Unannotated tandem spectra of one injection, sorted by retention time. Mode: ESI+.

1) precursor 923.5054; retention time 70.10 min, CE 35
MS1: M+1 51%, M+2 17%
365.251  68 | 405.439  193 | 423.354  999 | 441.311  70 | 549.205  106 | 566.576  113 | 567.238  498 | 581.406  799 | 584.999  98 | 599.385  213 | 725.236  814 | 743.213  223 | 761.102  46

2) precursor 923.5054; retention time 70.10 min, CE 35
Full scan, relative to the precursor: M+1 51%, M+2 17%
321.280  77 | 405.233  218 | 406.461  112 | 423.325  999 | 424.416  501 | 549.720  86 | 567.063  671 | 568.098  208 | 581.346  828 | 582.387  278 | 584.832  152 | 599.389  257 | 600.440  139 | 725.232  789 | 726.168  593 | 743.342  576 | 744.370  112

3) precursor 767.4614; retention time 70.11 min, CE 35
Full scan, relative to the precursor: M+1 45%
232.661  999 | 284.169  694

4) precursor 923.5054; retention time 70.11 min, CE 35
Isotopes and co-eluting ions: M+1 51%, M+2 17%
406.025  492 | 423.473  416 | 424.448  209 | 567.159  582 | 569.266  168 | 583.258  264 | 688.503  209 | 708.618  242 | 726.258  585 | 727.351  999 | 743.553  378 | 784.380  167 | 807.456  380 | 889.650  515 | 893.814  299

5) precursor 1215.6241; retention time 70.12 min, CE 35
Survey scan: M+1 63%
342.818  633 | 773.082  999 | 891.933  508

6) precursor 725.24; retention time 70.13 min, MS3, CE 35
595.700  999

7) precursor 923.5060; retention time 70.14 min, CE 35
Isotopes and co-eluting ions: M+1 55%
313.803  655 | 424.106  289 | 550.085  441 | 568.191  119 | 583.567  453 | 718.576  999 | 727.368  449 | 743.497  269

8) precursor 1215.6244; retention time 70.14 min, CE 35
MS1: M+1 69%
445.676  876 | 610.745  999

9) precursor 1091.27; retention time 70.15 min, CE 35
331.305  65 | 391.366  46 | 415.322  274 | 427.306  43 | 445.304  245 | 489.170  136 | 507.190  999 | 753.637  41 | 783.448  166 | 938.746  57 | 945.652  639 | 957.743  61 | 991.566  219

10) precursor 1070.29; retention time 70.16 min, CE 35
405.394  66 | 423.433  600 | 549.298  76 | 550.993  60 | 566.652  110 | 567.256  344 | 581.422  277 | 598.936  181 | 617.386  54 | 725.284  999 | 731.323  143 | 742.535  220 | 743.203  141 | 760.440  56 | 761.282  70 | 904.828  82 | 906.724  76 | 921.851  43 | 922.798  465 | 923.432  980

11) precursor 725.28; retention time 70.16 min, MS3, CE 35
216.845  514 | 318.275  514 | 473.485  999 | 555.662  606

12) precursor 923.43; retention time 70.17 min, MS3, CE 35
558.999  999

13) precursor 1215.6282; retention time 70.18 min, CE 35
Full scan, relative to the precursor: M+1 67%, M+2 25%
446.538  852 | 1015.033  280 | 1019.660  999 | 1023.637  629

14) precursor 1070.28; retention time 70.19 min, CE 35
423.387  268 | 553.506  113 | 556.748  169 | 567.242  999 | 581.435  493 | 584.842  104 | 617.441  248 | 725.246  104 | 743.302  286 | 925.752  122

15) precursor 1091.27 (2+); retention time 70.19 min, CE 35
331.241  67 | 445.211  58 | 489.180  76 | 507.226  177 | 945.523  157 | 1905.513  85 | 1925.349  999 | 1933.184  125 | 1936.075  50 | 1940.741  67 | 1949.905  108 | 1953.918  56 | 1955.025  141 | 1964.417  67 | 1974.271  61 | 1975.724  62 | 1987.828  70 | 1988.740  40 | 1990.996  68 | 1995.790  54 | 1996.521  508 | 1998.136  98

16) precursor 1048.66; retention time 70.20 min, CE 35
282.764  999

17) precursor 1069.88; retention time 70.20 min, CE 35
458.081  146 | 738.579  92 | 743.205  251 | 753.805  375 | 923.454  426 | 1056.906  999

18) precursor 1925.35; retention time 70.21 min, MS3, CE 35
1672.012  52 | 1676.631  79 | 1726.311  50 | 1805.736  48 | 1807.251  44 | 1818.075  81 | 1832.277  175 | 1848.660  63 | 1861.383  258 | 1864.641  129 | 1866.548  54 | 1873.420  104 | 1875.381  46 | 1877.536  71 | 1895.793  999 | 1898.382  46 | 1902.524  67 | 1905.952  116 | 1911.814  343 | 1917.328  227

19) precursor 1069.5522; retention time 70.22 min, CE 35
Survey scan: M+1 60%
578.071  999 | 723.922  365 | 880.700  270 | 927.112  736

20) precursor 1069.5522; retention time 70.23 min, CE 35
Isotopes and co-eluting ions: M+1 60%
423.476  280 | 441.328  81 | 551.134  47 | 567.154  270 | 581.326  370 | 585.176  143 | 599.231  76 | 677.384  189 | 725.149  999 | 730.854  154 | 742.894  393 | 760.641  158 | 763.425  42 | 907.200  129 | 923.125  841 | 924.294  51

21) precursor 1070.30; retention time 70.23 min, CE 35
687.374  128 | 725.282  494 | 742.881  447 | 908.001  393 | 1051.753  999

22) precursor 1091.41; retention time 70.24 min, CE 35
331.105  198 | 349.247  42 | 415.221  337 | 427.292  218 | 434.072  50 | 445.222  459 | 489.194  398 | 507.201  999 | 783.628  149 | 845.734  63 | 929.309  45 | 945.446  659 | 957.802  62 | 991.574  364 | 1011.474  53

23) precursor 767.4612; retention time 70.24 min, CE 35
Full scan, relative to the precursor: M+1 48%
287.191  999 | 312.870  441 | 614.933  871 | 669.622  508 | 733.365  306

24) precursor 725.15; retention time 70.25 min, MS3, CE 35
579.897  999 | 717.270  211

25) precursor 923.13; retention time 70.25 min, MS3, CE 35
303.385  366 | 481.926  999

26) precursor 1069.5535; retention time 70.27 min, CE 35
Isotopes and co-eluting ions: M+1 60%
901.593  999

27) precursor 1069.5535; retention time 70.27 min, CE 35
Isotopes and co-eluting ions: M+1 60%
378.236  999 | 882.095  378 | 1015.632  771 | 1052.907  668

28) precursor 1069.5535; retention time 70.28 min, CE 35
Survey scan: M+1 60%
578.133  371 | 852.094  340 | 945.260  999 | 1052.574  633

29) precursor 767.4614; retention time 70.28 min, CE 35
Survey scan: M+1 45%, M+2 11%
327.455  253 | 431.923  999

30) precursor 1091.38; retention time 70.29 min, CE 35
331.321  87 | 361.149  52 | 415.254  191 | 427.086  246 | 445.233  278 | 489.244  331 | 507.303  999 | 765.332  50 | 783.586  103 | 945.469  374 | 957.500  102 | 991.727  108 | 1063.344  43

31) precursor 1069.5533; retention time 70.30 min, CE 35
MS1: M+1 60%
422.147  301 | 710.511  538 | 1018.391  999

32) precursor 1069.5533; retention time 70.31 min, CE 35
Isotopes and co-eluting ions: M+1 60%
707.737  999 | 921.684  531

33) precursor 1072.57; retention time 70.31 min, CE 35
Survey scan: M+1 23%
351.498  999 | 1016.625  773

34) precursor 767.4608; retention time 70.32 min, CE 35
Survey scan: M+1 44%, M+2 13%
509.682  207 | 545.482  166 | 547.051  999 | 729.076  122 | 735.509  263 | 751.778  328

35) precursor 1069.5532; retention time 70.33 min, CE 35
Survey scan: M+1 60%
879.665  999 | 924.171  647 | 973.079  489

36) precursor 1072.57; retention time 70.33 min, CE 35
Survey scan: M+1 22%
568.024  999 | 595.858  525 | 1033.338  559

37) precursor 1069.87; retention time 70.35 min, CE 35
423.385  489 | 828.224  999

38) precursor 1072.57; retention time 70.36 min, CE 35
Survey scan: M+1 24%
379.244  999 | 651.379  181

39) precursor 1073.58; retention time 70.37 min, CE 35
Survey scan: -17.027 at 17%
671.796  999

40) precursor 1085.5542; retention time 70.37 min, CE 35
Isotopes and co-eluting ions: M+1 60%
539.026  999 | 687.132  379 | 1082.310  452

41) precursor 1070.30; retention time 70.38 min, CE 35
423.441  363 | 441.244  83 | 509.079  44 | 566.905  587 | 581.428  513 | 585.224  206 | 599.258  130 | 600.979  59 | 616.992  84 | 713.407  105 | 725.107  864 | 725.715  122 | 730.725  147 | 731.405  84 | 742.883  489 | 743.530  61 | 758.623  41 | 760.746  90 | 904.741  41 | 906.450  48 | 907.249  205 | 923.125  999

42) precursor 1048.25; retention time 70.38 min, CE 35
796.657  999

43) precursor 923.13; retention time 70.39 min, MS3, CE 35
359.660  999

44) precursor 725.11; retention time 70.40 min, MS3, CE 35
217.210  586 | 515.827  310 | 549.566  999

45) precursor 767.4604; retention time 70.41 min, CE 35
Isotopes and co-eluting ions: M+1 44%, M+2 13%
308.679  108 | 337.692  176 | 405.331  146 | 441.418  999 | 599.079  183 | 599.921  137 | 635.030  305 | 681.023  69 | 748.555  98

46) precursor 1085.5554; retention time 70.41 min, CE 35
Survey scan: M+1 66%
904.541  999

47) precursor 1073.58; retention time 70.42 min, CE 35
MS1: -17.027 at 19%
636.042  999 | 709.477  659 | 723.158  643 | 939.339  232

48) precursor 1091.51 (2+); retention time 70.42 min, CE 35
331.179  120 | 415.141  72 | 427.227  132 | 445.186  157 | 489.156  74 | 507.213  377 | 783.436  72 | 945.580  261 | 991.634  197 | 1851.428  254 | 1891.925  331 | 1894.914  999 | 1922.674  65 | 1940.091  70 | 1949.092  436 | 1952.838  131 | 1965.638  139 | 1969.001  288 | 1977.720  98 | 1985.445  128 | 1990.699  48 | 1996.030  61

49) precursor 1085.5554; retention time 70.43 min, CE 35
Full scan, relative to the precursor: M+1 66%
380.027  116 | 386.975  347 | 886.435  155 | 909.735  62 | 1037.765  999

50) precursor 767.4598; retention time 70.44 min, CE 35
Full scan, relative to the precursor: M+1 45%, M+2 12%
282.942  171 | 423.297  84 | 749.203  999 | 750.552  120

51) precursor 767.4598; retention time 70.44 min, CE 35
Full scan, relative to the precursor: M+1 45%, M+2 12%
366.081  246 | 442.496  362 | 463.152  129 | 627.958  204 | 669.423  174 | 750.331  999

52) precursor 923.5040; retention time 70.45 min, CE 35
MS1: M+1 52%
423.410  999 | 441.493  47 | 566.970  215 | 567.645  55 | 581.423  288 | 584.985  41 | 603.095  83 | 679.402  66 | 725.269  371 | 742.973  159 | 805.814  81

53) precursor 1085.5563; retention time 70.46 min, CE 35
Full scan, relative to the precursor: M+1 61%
585.436  999 | 655.112  636 | 795.272  549 | 929.621  520 | 997.642  716

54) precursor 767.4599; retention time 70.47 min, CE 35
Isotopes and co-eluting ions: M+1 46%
363.579  999 | 693.451  760 | 736.309  904

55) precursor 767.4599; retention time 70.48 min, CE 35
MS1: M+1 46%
341.209  999 | 507.602  564 | 722.372  809 | 750.572  281

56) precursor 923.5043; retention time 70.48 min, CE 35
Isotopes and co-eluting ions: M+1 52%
393.247  79 | 405.213  107 | 407.218  116 | 567.025  127 | 581.408  999 | 599.751  90 | 724.739  119 | 849.384  67 | 905.655  220

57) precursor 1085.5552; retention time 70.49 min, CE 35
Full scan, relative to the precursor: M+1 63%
344.678  424 | 686.187  296 | 891.084  999

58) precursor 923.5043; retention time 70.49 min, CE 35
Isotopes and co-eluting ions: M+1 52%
550.594  593 | 568.040  999 | 725.379  845 | 744.309  882

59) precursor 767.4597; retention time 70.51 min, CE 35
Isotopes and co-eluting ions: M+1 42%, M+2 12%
260.743  477 | 367.656  537 | 442.532  906 | 609.800  403 | 749.783  999

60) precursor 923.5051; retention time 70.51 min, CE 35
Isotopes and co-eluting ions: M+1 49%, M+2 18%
423.388  191 | 425.017  395 | 441.429  660 | 567.169  999 | 742.745  461 | 801.466  573

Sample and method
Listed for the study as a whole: food metagenome, blank sample
Mass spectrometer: LTQ-FT (Thermo Fisher Scientific)
Sample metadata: food: Tofu; organism: food metagenome
Project: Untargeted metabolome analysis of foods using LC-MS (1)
